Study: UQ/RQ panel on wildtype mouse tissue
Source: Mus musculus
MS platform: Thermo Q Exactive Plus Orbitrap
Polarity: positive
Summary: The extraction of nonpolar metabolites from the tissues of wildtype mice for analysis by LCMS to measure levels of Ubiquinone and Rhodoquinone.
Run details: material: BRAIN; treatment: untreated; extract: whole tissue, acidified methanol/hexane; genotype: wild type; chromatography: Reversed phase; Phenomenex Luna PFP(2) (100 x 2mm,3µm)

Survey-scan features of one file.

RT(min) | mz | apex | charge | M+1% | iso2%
9.73 | 845.000 | 2.6e4 | - | - | -
9.73 | 818.460 | 2.4e4 | - | - | -
9.73 | 996.397 | 2.3e4 | 1 | 86 | -
9.73 | 626.139 | 2.1e4 | - | - | -
9.73 | 907.998 | 2.0e4 | - | - | -
9.74 | 937.539 | 4.1e4 | - | - | -
9.74 | 900.458 | 3.7e4 | - | - | -
9.74 | 872.984 | 2.7e4 | 1 | 79 | -
9.74 | 801.677 | 2.6e4 | - | - | -
9.74 | 883.997 | 5.8e4 | - | - | -
9.74 | 918.540 | 5.1e4 | - | - | -
9.74 | 895.454 | 5.0e4 | - | - | -
9.74 | 951.581 | 4.8e4 | - | - | -
9.74 | 980.368 | 4.8e4 | - | - | -
9.74 | 805.448 | 4.3e4 | - | - | -
9.74 | 886.015 | 4.0e4 | - | - | -
9.74 | 914.605 | 3.3e4 | - | - | -
9.74 | 828.706 | 2.8e4 | - | - | -
9.74 | 889.991 | 2.6e4 | - | - | -
9.74 | 610.738 | 2.4e4 | - | - | -
9.74 | 621.303 | 1.5e4 | - | - | -
9.74 | 862.519 | 5.8e4 | - | - | -
9.74 | 870.450 | 5.6e4 | - | - | -
9.74 | 891.476 | 4.9e4 | - | - | -
9.74 | 969.357 | 4.8e4 | - | - | -
9.74 | 853.444 | 4.6e4 | - | - | -
9.74 | 941.506 | 4.2e4 | - | - | -
9.74 | 873.473 | 4.2e4 | - | - | -
9.74 | 787.510 | 4.0e4 | - | - | -
9.74 | 908.490 | 3.8e4 | - | - | -
9.74 | 979.376 | 3.7e4 | - | - | -
9.74 | 849.964 | 3.6e4 | - | - | -
9.74 | 906.463 | 3.5e4 | - | - | -
9.74 | 843.971 | 3.1e4 | - | - | -
9.74 | 931.436 | 2.9e4 | - | - | -
9.74 | 841.991 | 2.8e4 | - | - | -
9.74 | 916.959 | 2.8e4 | - | - | -
9.74 | 822.941 | 2.3e4 | - | - | -
9.74 | 825.586 | 2.3e4 | - | - | -
9.74 | 958.371 | 2.2e4 | - | - | -
